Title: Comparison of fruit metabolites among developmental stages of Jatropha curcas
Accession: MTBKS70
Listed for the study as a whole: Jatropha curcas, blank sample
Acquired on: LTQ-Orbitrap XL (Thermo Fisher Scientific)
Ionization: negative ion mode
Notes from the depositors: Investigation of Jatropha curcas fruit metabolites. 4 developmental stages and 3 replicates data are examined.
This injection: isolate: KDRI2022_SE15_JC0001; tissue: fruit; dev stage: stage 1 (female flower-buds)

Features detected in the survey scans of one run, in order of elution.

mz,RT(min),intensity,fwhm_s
529.095,13.85,2.1e5,7
347.097,13.85,1.9e5,9
697.210,13.88,9.0e5,82
384.078,13.90,3.0e5,28
495.100,13.90,2.4e5,11
207.059,13.93,1.1e6,82
568.070,13.93,9.6e5,79
1145.684,13.93,5.3e5,87
1448.787,13.93,1.9e5,31
346.161,13.93,1.8e5,9
453.123,13.96,7.2e5,11
659.393,13.96,5.3e5,86
499.129,13.96,2.6e5,9
479.139,13.96,2.5e5,9
304.112,13.96,1.8e5,82
528.164,13.96,1.6e5,46
802.232,13.96,1.4e5,7
394.107,13.99,1.1e6,87
162.953,13.99,9.4e5,86
875.324,13.99,7.3e5,89
440.927,13.99,5.0e5,56
1178.427,13.99,3.7e5,49
1011.301,13.99,3.0e5,7
748.062,13.99,3.0e5,9
311.134,13.99,2.0e5,11
962.496,13.99,1.4e5,29
865.295,13.99,1.4e5,48
1323.651,13.99,1.4e5,5
698.213,14.02,3.8e5,29
350.097,14.02,2.3e5,82
1319.647,14.02,1.5e5,56
1009.285,14.02,1.4e5,9
672.243,14.05,6.1e5,9
647.275,14.05,4.6e5,5
359.110,14.05,4.5e5,7
438.930,14.05,3.7e5,68
543.103,14.05,3.5e5,7
293.087,14.05,2.8e5,10
491.139,14.05,2.7e5,9
566.122,14.05,2.3e5,7
369.139,14.05,2.3e5,9
545.100,14.05,1.9e5,9
386.130,14.05,1.6e5,7
651.082,14.05,1.5e5,12
681.144,14.05,1.5e5,12
295.093,14.08,1.6e5,9
567.192,14.08,1.5e5,5
592.159,14.11,2.0e5,10
939.281,14.11,1.8e5,7
243.051,14.14,1.2e6,10
191.056,14.14,4.7e5,14
406.062,14.14,3.0e5,10
797.197,14.14,2.9e5,8
215.056,14.14,1.5e5,8
483.077,14.16,6.1e5,12
131.035,14.16,4.4e5,10
1031.213,14.16,3.5e5,7
433.061,14.16,2.4e5,10
723.116,14.16,2.0e5,7
441.033,14.16,1.7e5,10
827.151,14.16,1.5e5,8
662.155,14.19,6.2e5,8
543.061,14.19,3.0e5,22
788.187,14.19,2.4e5,7
1173.392,14.19,2.0e5,10
865.224,14.19,1.4e5,7
444.114,14.22,7.5e5,8
567.155,14.22,4.7e5,7
413.071,14.22,3.2e5,8
825.171,14.22,2.6e5,8
530.150,14.22,1.9e5,10
1059.238,14.25,5.9e5,10
691.171,14.25,3.1e5,7
169.019,14.25,1.8e5,10
999.340,14.28,3.3e5,10
169.017,14.28,2.9e5,8
169.011,14.28,2.7e5,8
414.103,14.28,2.4e5,8
232.009,14.28,1.6e5,10
169.009,14.28,1.6e5,7
783.409,14.28,1.5e5,12
401.108,14.28,1.4e5,8
388.983,14.30,1.2e6,12
461.092,14.30,3.6e5,8
244.082,14.30,2.2e5,12
362.993,14.30,1.6e5,8
259.009,14.30,1.6e5,10
291.071,14.33,2.2e5,13
535.155,14.33,1.9e5,7
359.124,14.33,1.4e5,8
1011.254,14.36,7.6e5,10
581.170,14.36,6.6e5,7
411.149,14.39,1.2e6,8
611.145,14.39,1.6e5,7
681.092,14.41,8.3e5,10
175.061,14.41,3.1e5,8
154.998,14.41,2.5e5,13
111.009,14.41,2.3e5,13
893.127,14.41,2.1e5,7
398.983,14.41,1.9e5,7
343.103,14.41,1.6e5,8
611.018,14.44,2.4e5,8
1029.313,14.44,1.8e5,13
1017.067,14.44,1.7e5,10
241.002,14.44,1.7e5,10
830.206,14.44,1.6e5,12
115.040,14.44,1.5e5,12
351.129,14.47,1.7e5,10
608.115,14.50,2.1e5,12
698.213,14.53,2.9e5,60
1448.787,14.53,1.5e5,62
197.045,14.56,3.1e5,9
388.171,14.56,1.5e5,7
153.055,14.56,1.5e5,9
229.071,14.59,8.8e5,11
117.056,14.59,4.7e5,9
225.003,14.59,1.4e5,9
523.084,14.62,1.5e5,7
323.134,14.64,9.0e5,11
305.087,14.64,8.1e5,9
261.097,14.64,7.9e5,11
380.155,14.64,7.7e5,9
440.927,14.64,5.1e5,60
401.108,14.64,4.2e5,9
438.930,14.64,3.9e5,63
654.195,14.64,2.7e5,11
420.143,14.64,2.7e5,11
255.054,14.64,2.4e5,9
525.056,14.64,1.8e5,7
395.110,14.64,1.8e5,62
341.063,14.64,1.5e5,7
537.144,14.64,1.4e5,7
309.118,14.64,1.4e5,9
299.076,14.64,1.4e5,9
345.082,14.67,8.3e5,11
307.103,14.67,7.1e5,11
164.071,14.67,4.0e5,9
499.144,14.67,3.1e5,9
503.103,14.67,2.6e5,11
187.061,14.67,1.7e5,12
173.045,14.67,1.5e5,23
391.087,14.70,5.3e5,7
491.139,14.70,1.4e5,7
361.113,14.73,3.2e5,9
913.181,14.73,1.9e5,12
291.108,14.76,1.1e6,11
524.169,14.76,1.8e5,9
640.216,14.76,1.7e5,11
337.113,14.76,1.5e5,9
789.207,14.76,1.5e5,7
1319.647,14.76,1.4e5,62
865.295,14.76,1.4e5,65
533.150,14.76,1.4e5,9
697.210,14.79,8.7e5,63
875.324,14.79,7.1e5,67
321.072,14.79,5.8e5,9
497.129,14.79,3.2e5,7
465.124,14.79,2.2e5,9
350.097,14.79,2.0e5,65
568.070,14.82,7.8e5,62
1043.243,14.82,2.4e5,11
374.156,14.82,2.1e5,9
603.133,14.82,1.6e5,9
576.155,14.85,9.3e5,9
230.066,14.85,2.8e5,9
530.150,14.85,2.7e5,9
519.154,14.85,2.4e5,9
279.108,14.85,2.3e5,9
186.077,14.85,2.1e5,11
1449.790,14.85,1.6e5,65
879.258,14.85,1.6e5,9
571.070,14.85,1.5e5,60
659.393,14.88,5.1e5,67
1145.684,14.88,4.8e5,65
420.143,14.88,4.2e5,9
304.112,14.88,2.0e5,62
371.097,14.88,1.8e5,9
1166.180,14.88,1.5e5,48
207.059,14.91,1.1e6,63
285.108,14.94,2.5e5,11
759.197,14.94,1.8e5,7
145.050,14.94,1.6e5,23
718.164,14.94,1.5e5,7
394.107,14.97,1.2e6,63
349.105,14.97,8.4e5,65
217.119,14.97,6.6e5,9
404.074,14.97,6.6e5,19
375.056,14.97,3.1e5,23
384.078,14.97,3.0e5,60
425.038,14.97,2.2e5,9
901.238,14.97,1.9e5,9
610.134,14.97,1.5e5,9
717.206,15.00,7.2e5,19
321.072,15.00,6.3e5,9
588.066,15.00,4.5e5,9
813.077,15.00,3.9e5,14
308.077,15.00,2.8e5,19
737.203,15.00,2.1e5,7
406.071,15.00,1.6e5,19
756.191,15.03,4.1e5,7
